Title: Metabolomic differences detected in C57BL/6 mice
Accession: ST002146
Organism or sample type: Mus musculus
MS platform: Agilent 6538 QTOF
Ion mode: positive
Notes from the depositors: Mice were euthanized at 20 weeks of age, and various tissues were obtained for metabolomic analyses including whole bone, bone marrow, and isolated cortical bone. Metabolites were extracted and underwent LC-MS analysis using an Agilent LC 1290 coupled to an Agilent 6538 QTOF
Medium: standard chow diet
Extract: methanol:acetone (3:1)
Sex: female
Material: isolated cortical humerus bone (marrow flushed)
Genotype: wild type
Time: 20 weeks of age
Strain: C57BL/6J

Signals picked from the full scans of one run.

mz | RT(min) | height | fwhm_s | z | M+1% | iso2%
461.263 | 4.77 | 8.0e3 | 27 | 1 | 35 | -
780.585 | 4.77 | 7.9e3 | 7 | 1 | 45 | -
831.497 | 4.77 | 4.8e3 | 12 | 1 | 68 | -
800.542 | 4.77 | 4.5e3 | 11 | 1 | 39 | -
126.124 | 4.77 | 4.2e3 | 46 | - | - | -
441.323 | 4.77 | 4.0e3 | 12 | - | - | -
447.283 | 4.77 | 2.5e3 | 22 | - | - | -
347.287 | 4.77 | 2.4e3 | 8 | - | - | -
526.282 | 4.77 | 2.1e3 | 12 | - | - | -
299.037 | 4.77 | 2.0e3 | 12 | - | - | -
955.457 | 4.77 | 1.9e3 | 8 | - | - | -
313.269 | 4.77 | 1.8e3 | 22 | - | - | -
410.403 | 4.77 | 1.7e3 | 12 | - | - | -
473.291 | 4.77 | 1.7e3 | 10 | - | - | -
233.146 | 4.77 | 1.5e3 | 11 | - | - | -
339.284 | 4.77 | 1.5e3 | 26 | - | - | -
274.271 | 4.77 | 1.4e3 | 22 | - | - | -
432.390 | 4.77 | 1.4e3 | 12 | - | - | -
215.119 | 4.77 | 1.4e3 | 22 | - | - | -
180.899 | 4.77 | 1.1e3 | 11 | - | - | -
698.404 | 4.80 | 7.3e3 | 8 | 2 | 75 | -
214.222 | 4.80 | 5.4e3 | 11 | - | - | -
810.492 | 4.80 | 5.0e3 | 12 | 1 | 57 | -
307.254 | 4.80 | 4.7e3 | 10 | - | - | -
828.482 | 4.80 | 4.7e3 | 11 | 1 | 38 | -
852.482 | 4.80 | 4.4e3 | 12 | 1 | 80 | 51
217.097 | 4.80 | 4.1e3 | 12 | - | - | -
502.284 | 4.80 | 3.6e3 | 12 | - | - | -
186.190 | 4.80 | 2.8e3 | 10 | - | - | -
961.520 | 4.80 | 2.7e3 | 11 | 1 | 53 | -
894.461 | 4.80 | 2.2e3 | 12 | 1 | 74 | -
850.457 | 4.80 | 1.6e3 | 8 | - | - | -
910.434 | 4.80 | 1.5e3 | 10 | - | - | -
246.130 | 4.80 | 1.4e3 | 15 | - | - | -
954.428 | 4.80 | 1.3e3 | 10 | - | - | -
939.467 | 4.80 | 1.2e3 | 7 | - | - | -
521.331 | 4.82 | 7.5e3 | 10 | 1 | 27 | 44
808.473 | 4.82 | 6.6e3 | 8 | - | - | -
174.143 | 4.82 | 5.6e3 | 15 | - | - | -
818.551 | 4.82 | 4.4e3 | 14 | 1 | 35 | -
807.505 | 4.82 | 3.3e3 | 5 | - | - | -
817.547 | 4.82 | 3.2e3 | 10 | - | - | -
479.241 | 4.82 | 3.2e3 | 10 | - | - | -
145.166 | 4.82 | 3.0e3 | 16 | - | - | -
824.452 | 4.82 | 2.6e3 | 11 | - | - | -
870.459 | 4.82 | 2.0e3 | 12 | - | - | -
937.514 | 4.82 | 2.0e3 | 14 | - | - | -
524.329 | 4.82 | 1.9e3 | 5 | - | - | -
337.270 | 4.82 | 1.7e3 | 20 | - | - | -
921.486 | 4.82 | 1.7e3 | 7 | - | - | -
238.223 | 4.82 | 1.6e3 | 19 | - | - | -
156.135 | 4.82 | 1.5e3 | 16 | - | - | -
959.498 | 4.82 | 1.5e3 | 15 | - | - | -
361.269 | 4.82 | 1.2e3 | 14 | - | - | -
201.226 | 4.84 | 6.5e3 | 12 | - | - | -
261.128 | 4.84 | 6.3e3 | 158 | - | - | -
763.501 | 4.84 | 5.0e3 | 8 | - | - | -
217.103 | 4.84 | 4.2e3 | 20 | - | - | -
756.578 | 4.84 | 3.0e3 | 18 | 1 | 59 | -
465.350 | 4.84 | 2.5e3 | 8 | - | - | -
840.536 | 4.84 | 1.8e3 | 18 | - | - | -
868.456 | 4.84 | 1.6e3 | 16 | - | - | -
643.367 | 4.84 | 1.6e3 | 7 | - | - | -
866.439 | 4.84 | 1.4e3 | 11 | - | - | -
329.238 | 4.84 | 1.3e3 | 5 | - | - | -
897.483 | 4.84 | 1.3e3 | 27 | 1 | 89 | -
975.476 | 4.84 | 1.2e3 | 12 | - | - | -
715.948 | 4.84 | 1.2e3 | 7 | - | - | -
143.149 | 4.84 | 1.2e3 | 12 | - | - | -
310.303 | 4.84 | 1.1e3 | 8 | - | - | -
130.048 | 4.86 | 7.7e3 | 14 | - | - | -
784.476 | 4.86 | 6.0e3 | 10 | 1 | 38 | -
722.504 | 4.86 | 5.7e3 | 12 | 1 | 44 | -
483.354 | 4.86 | 3.4e3 | 11 | - | - | -
157.166 | 4.86 | 2.4e3 | 14 | - | - | -
774.998 | 4.86 | 1.9e3 | 7 | - | - | -
310.052 | 4.86 | 1.8e3 | 33 | - | - | -
104.958 | 4.86 | 1.7e3 | 42 | - | - | -
153.120 | 4.86 | 1.6e3 | 23 | - | - | -
935.495 | 4.86 | 1.4e3 | 18 | 1 | 64 | -
289.119 | 4.86 | 1.4e3 | 22 | - | - | -
981.540 | 4.86 | 1.2e3 | 10 | - | - | -
229.976 | 4.89 | 8.8e3 | 15 | - | - | -
460.262 | 4.89 | 6.6e3 | 29 | - | - | -
693.944 | 4.89 | 6.5e3 | 8 | 1 | 44 | -
271.960 | 4.89 | 6.2e3 | 22 | - | - | -
415.201 | 4.89 | 5.3e3 | 14 | - | - | -
360.998 | 4.89 | 4.2e3 | 15 | - | - | -
395.222 | 4.89 | 3.8e3 | 8 | - | - | -
472.278 | 4.89 | 3.1e3 | 8 | - | - | -
712.889 | 4.89 | 2.8e3 | 10 | - | - | -
245.950 | 4.89 | 2.3e3 | 12 | - | - | -
213.144 | 4.89 | 1.9e3 | 5 | - | - | -
420.989 | 4.89 | 1.9e3 | 12 | - | - | -
339.015 | 4.89 | 1.8e3 | 14 | - | - | -
314.952 | 4.89 | 1.7e3 | 12 | - | - | -
784.603 | 4.89 | 1.4e3 | 12 | - | - | -
953.494 | 4.89 | 1.3e3 | 10 | - | - | -
844.502 | 4.89 | 1.2e3 | 11 | - | - | -
738.493 | 4.91 | 7.3e3 | 10 | 1 | 44 | -
118.120 | 4.91 | 6.2e3 | 18 | - | - | -
676.520 | 4.91 | 5.3e3 | 8 | - | - | -
707.958 | 4.91 | 4.0e3 | 11 | 2 | 67 | -
287.932 | 4.91 | 3.3e3 | 27 | - | - | -
376.970 | 4.91 | 2.9e3 | 14 | - | - | -
273.960 | 4.91 | 2.3e3 | 25 | - | - | -
480.300 | 4.91 | 1.8e3 | 12 | - | - | -
399.006 | 4.91 | 1.5e3 | 10 | - | - | -
736.481 | 4.91 | 1.2e3 | 11 | - | - | -
846.465 | 4.91 | 1.2e3 | 10 | - | - | -
848.472 | 4.91 | 1.1e3 | 18 | - | - | -
192.155 | 4.93 | 4.4e3 | 40 | - | - | -
760.477 | 4.93 | 3.1e3 | 12 | 1 | 66 | -
488.290 | 4.93 | 2.6e3 | 16 | - | - | -
161.106 | 4.93 | 2.1e3 | 37 | - | - | -
698.505 | 4.93 | 1.7e3 | 10 | - | - | -
509.260 | 4.93 | 1.7e3 | 7 | - | - | -
117.135 | 4.93 | 1.6e3 | 12 | - | - | -
207.992 | 4.93 | 1.6e3 | 11 | - | - | -
269.049 | 4.93 | 1.5e3 | 11 | - | - | -
454.290 | 4.93 | 1.4e3 | 10 | - | - | -
368.978 | 4.93 | 1.2e3 | 11 | - | - | -
189.134 | 4.93 | 1.2e3 | 19 | - | - | -
720.421 | 4.95 | 5.1e3 | 11 | 2 | 59 | -
714.497 | 4.95 | 3.0e3 | 10 | 1 | 49 | -
164.925 | 4.95 | 2.3e3 | 8 | - | - | -
371.011 | 4.95 | 2.0e3 | 11 | - | - | -
485.259 | 4.95 | 1.9e3 | 14 | - | - | -
717.940 | 4.95 | 1.9e3 | 8 | - | - | -
349.176 | 4.95 | 1.3e3 | 42 | - | - | -
166.128 | 4.98 | 8.6e3 | 25 | - | - | -
692.516 | 4.98 | 5.8e3 | 10 | - | - | -
355.043 | 4.98 | 3.9e3 | 11 | - | - | -
363.023 | 4.98 | 1.9e3 | 5 | - | - | -
780.585 | 5.00 | 2.6e3 | 10 | - | - | -
311.021 | 5.00 | 1.9e3 | 10 | - | - | -
195.972 | 5.00 | 1.8e3 | 11 | - | - | -
289.930 | 5.00 | 1.7e3 | 23 | - | - | -
213.139 | 5.00 | 1.5e3 | 8 | - | - | -
114.891 | 5.02 | 4.8e3 | 56 | - | - | -
678.529 | 5.02 | 3.6e3 | 7 | - | - | -
107.965 | 5.02 | 2.3e3 | 11 | - | - | -
282.277 | 5.05 | 1.5e3 | 49 | - | - | -
715.957 | 5.07 | 4.6e3 | 10 | 1 | 34 | -
144.045 | 5.07 | 3.9e3 | 11 | - | - | -
777.556 | 5.07 | 1.6e3 | 12 | - | - | -
648.618 | 5.07 | 1.2e3 | 18 | - | - | -
137.962 | 5.09 | 4.5e3 | 23 | - | - | -
266.068 | 5.09 | 1.8e3 | 25 | - | - | -
268.262 | 5.09 | 1.7e3 | 10 | - | - | -
885.545 | 5.09 | 1.4e3 | 16 | - | - | -
436.209 | 5.11 | 8.2e3 | 8 | 1 | 40 | -
726.417 | 5.11 | 6.7e3 | 8 | 2 | 71 | -
165.985 | 5.11 | 5.3e3 | 19 | - | - | -
486.616 | 5.11 | 2.7e3 | 8 | - | - | -
296.289 | 5.11 | 1.9e3 | 46 | - | - | -
341.023 | 5.11 | 1.2e3 | 8 | - | - | -
856.534 | 5.14 | 5.2e3 | 8 | 1 | 53 | -
425.748 | 5.14 | 3.0e3 | 7 | - | - | -
742.932 | 5.14 | 2.5e3 | 10 | - | - | -
399.353 | 5.14 | 2.4e3 | 10 | - | - | -
770.551 | 5.14 | 2.3e3 | 15 | - | - | -
417.230 | 5.14 | 2.3e3 | 11 | - | - | -
123.939 | 5.14 | 2.2e3 | 46 | - | - | -
139.910 | 5.14 | 2.1e3 | 18 | - | - | -
439.761 | 5.14 | 2.0e3 | 7 | - | - | -
782.491 | 5.14 | 1.4e3 | 8 | - | - | -
686.580 | 5.14 | 1.3e3 | 12 | - | - | -
436.718 | 5.16 | 4.2e3 | 12 | - | - | -
180.899 | 5.16 | 2.2e3 | 23 | - | - | -
213.144 | 5.16 | 1.7e3 | 19 | - | - | -
217.097 | 5.18 | 3.1e3 | 14 | - | - | -
576.259 | 5.18 | 2.1e3 | 10 | - | - | -
332.034 | 5.18 | 2.0e3 | 23 | - | - | -
882.514 | 5.18 | 1.8e3 | 29 | 1 | 72 | -
282.271 | 5.18 | 1.7e3 | 14 | - | - | -
797.524 | 5.18 | 1.4e3 | 7 | - | - | -
858.519 | 5.20 | 8.0e3 | 18 | 1 | 55 | -
371.320 | 5.20 | 5.2e3 | 8 | 1 | 27 | -
393.302 | 5.20 | 4.4e3 | 8 | - | - | -
409.276 | 5.20 | 4.0e3 | 8 | - | - | -
291.923 | 5.20 | 1.4e3 | 11 | - | - | -
960.440 | 5.20 | 1.3e3 | 19 | - | - | -
896.474 | 5.20 | 1.3e3 | 20 | - | - | -
454.164 | 5.20 | 1.2e3 | 10 | - | - | -
864.561 | 5.20 | 1.2e3 | 14 | - | - | -
872.473 | 5.20 | 1.2e3 | 11 | - | - | -
808.503 | 5.23 | 4.7e3 | 19 | 1 | 52 | -
880.496 | 5.23 | 4.6e3 | 22 | 1 | 61 | -
355.036 | 5.23 | 1.9e3 | 8 | - | - | -
874.488 | 5.23 | 1.6e3 | 29 | - | - | -
348.007 | 5.23 | 1.5e3 | 30 | - | - | -
349.878 | 5.23 | 1.4e3 | 10 | - | - | -
822.516 | 5.23 | 1.2e3 | 15 | - | - | -
297.074 | 5.23 | 1.2e3 | 8 | - | - | -
819.527 | 5.23 | 1.1e3 | 8 | - | - | -
194.112 | 5.25 | 6.9e3 | 12 | - | - | -
554.282 | 5.25 | 6.4e3 | 10 | 1 | 24 | -
793.552 | 5.25 | 3.4e3 | 20 | 1 | 65 | -
335.904 | 5.25 | 2.3e3 | 7 | - | - | -
